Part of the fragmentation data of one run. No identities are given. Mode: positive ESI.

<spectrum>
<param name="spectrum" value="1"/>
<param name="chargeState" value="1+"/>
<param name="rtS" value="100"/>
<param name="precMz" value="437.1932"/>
<mz>65.0406 93.0693 111.1152 114.0674 133.0633 141.0668 176.0713 223.1178 239.9058 267.1549 303.1221 377.3732 412.3674 437.1897</mz>
<rel>14 61 52 33 100 15 46 32 12 40 17 8 3 82</rel>
</spectrum>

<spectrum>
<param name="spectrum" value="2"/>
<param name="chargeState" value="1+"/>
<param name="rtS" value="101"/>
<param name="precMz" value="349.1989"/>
<mz>57.0713 74.9320 89.0579 114.0654 114.1106 127.0379 133.0783 134.9950 160.0872 164.1105 164.9963 166.0924 168.1364 193.0782 220.0542 231.1859 271.2183 307.1401</mz>
<rel>32 33 38 100 3 38 49 72 28 77 45 32 48 71 37 12 25 16</rel>
</spectrum>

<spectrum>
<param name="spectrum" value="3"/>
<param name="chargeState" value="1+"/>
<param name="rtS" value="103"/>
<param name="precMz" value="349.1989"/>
<mz>117.0655 145.0145 148.1190 171.9327 175.8929 205.1221 251.0882 253.1140 271.2059 276.8321 280.1037 288.1642 290.0526 290.1309 292.8868 318.1165 320.2626 328.1479 333.1502 334.2680 335.1602 349.1968</mz>
<rel>12 6 10 6 17 14 4 10 4 8 18 9 5 15 5 14 11 7 4 7 8 100</rel>
</spectrum>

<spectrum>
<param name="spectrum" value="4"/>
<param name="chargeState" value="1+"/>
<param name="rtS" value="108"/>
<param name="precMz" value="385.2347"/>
<mz>89.0594 131.0698 132.0096 142.0789 147.0935 187.1148 204.1495 249.0768 271.1341 275.1272 279.1199 279.8228 281.1426 323.2574 332.1326 333.2137 339.2518 369.2091 385.2339</mz>
<rel>41 6 13 13 25 16 18 7 9 19 3 11 9 16 8 9 5 2 100</rel>
</spectrum>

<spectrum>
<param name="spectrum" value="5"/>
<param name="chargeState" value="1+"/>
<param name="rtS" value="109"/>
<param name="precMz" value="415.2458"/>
<mz>83.0478 119.0855 120.0890 135.0799 378.1971 415.2454</mz>
<rel>7 100 11 10 3 70</rel>
</spectrum>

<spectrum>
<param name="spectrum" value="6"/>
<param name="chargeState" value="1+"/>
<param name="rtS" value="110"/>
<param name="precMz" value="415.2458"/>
<mz>84.0796 91.0532 99.0305 103.0384 105.0682 106.0746 107.0842 109.1011 119.0855 120.0884 258.8284 302.1714 329.8224</mz>
<rel>5 12 4 3 5 4 3 5 100 11 3 3 3</rel>
</spectrum>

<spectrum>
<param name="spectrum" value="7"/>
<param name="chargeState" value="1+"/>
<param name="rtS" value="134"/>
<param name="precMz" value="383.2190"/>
<mz>133.0838 147.0649 151.0756 177.0410 179.0677 184.0743 194.1145 201.1261 204.0649 218.1151 238.9966 276.1254 279.0620 347.1922 365.2059 367.1096 383.2196</mz>
<rel>2 6 1 11 15 5 9 4 2 5 1 2 5 2 3 2 100</rel>
</spectrum>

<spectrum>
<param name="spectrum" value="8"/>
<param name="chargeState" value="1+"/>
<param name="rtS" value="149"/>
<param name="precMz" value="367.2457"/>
<mz>102.0906 121.0994 141.0905 155.1052 159.1135 179.1056 206.9967 207.1174 215.1052 215.1382 251.2592 260.2049 307.1162 311.0690 322.1803 325.2010 367.2460</mz>
<rel>11 7 14 7 11 7 8 20 10 14 8 16 4 3 1 11 100</rel>
</spectrum>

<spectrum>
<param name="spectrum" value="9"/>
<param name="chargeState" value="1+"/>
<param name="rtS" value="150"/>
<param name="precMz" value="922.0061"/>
<mz>179.0026 677.9681 789.9799 790.9944 922.0090</mz>
<rel>2 10 11 3 100</rel>
</spectrum>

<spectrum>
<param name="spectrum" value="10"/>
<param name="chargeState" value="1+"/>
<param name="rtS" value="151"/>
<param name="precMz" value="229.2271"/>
<mz>56.9648 66.9620 68.0231 84.0807 128.0606</mz>
<rel>100 68 52 39 88</rel>
</spectrum>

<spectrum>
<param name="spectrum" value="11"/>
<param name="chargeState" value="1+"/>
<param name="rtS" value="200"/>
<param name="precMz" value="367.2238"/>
<mz>58.9610 81.0681 81.9905 110.1033 160.0836 168.9634 168.9792 234.0111 249.1916 263.2188 281.1913 317.2128 337.1842 349.2097 350.1849 351.1975 352.1335 353.2130 367.2228</mz>
<rel>12 26 15 18 21 13 2 8 7 6 12 13 4 14 6 5 19 13 100</rel>
</spectrum>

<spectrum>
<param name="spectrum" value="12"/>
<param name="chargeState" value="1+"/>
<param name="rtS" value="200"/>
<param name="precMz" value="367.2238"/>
<mz>89.0588 117.0910 149.0973 161.1181 204.0752 221.1527 257.1550 276.0623 278.9043 289.1148 303.1527 325.1627 349.2841 351.1646 367.2288</mz>
<rel>10 7 8 24 16 14 27 8 27 20 26 25 31 14 100</rel>
</spectrum>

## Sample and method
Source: Tunicata
MS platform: 6545 Q-TOF LC/MS
Preparation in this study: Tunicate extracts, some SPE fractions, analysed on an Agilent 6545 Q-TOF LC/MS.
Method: Agilent 6545 Q-TOF LC/MS
Material: tunicate
Data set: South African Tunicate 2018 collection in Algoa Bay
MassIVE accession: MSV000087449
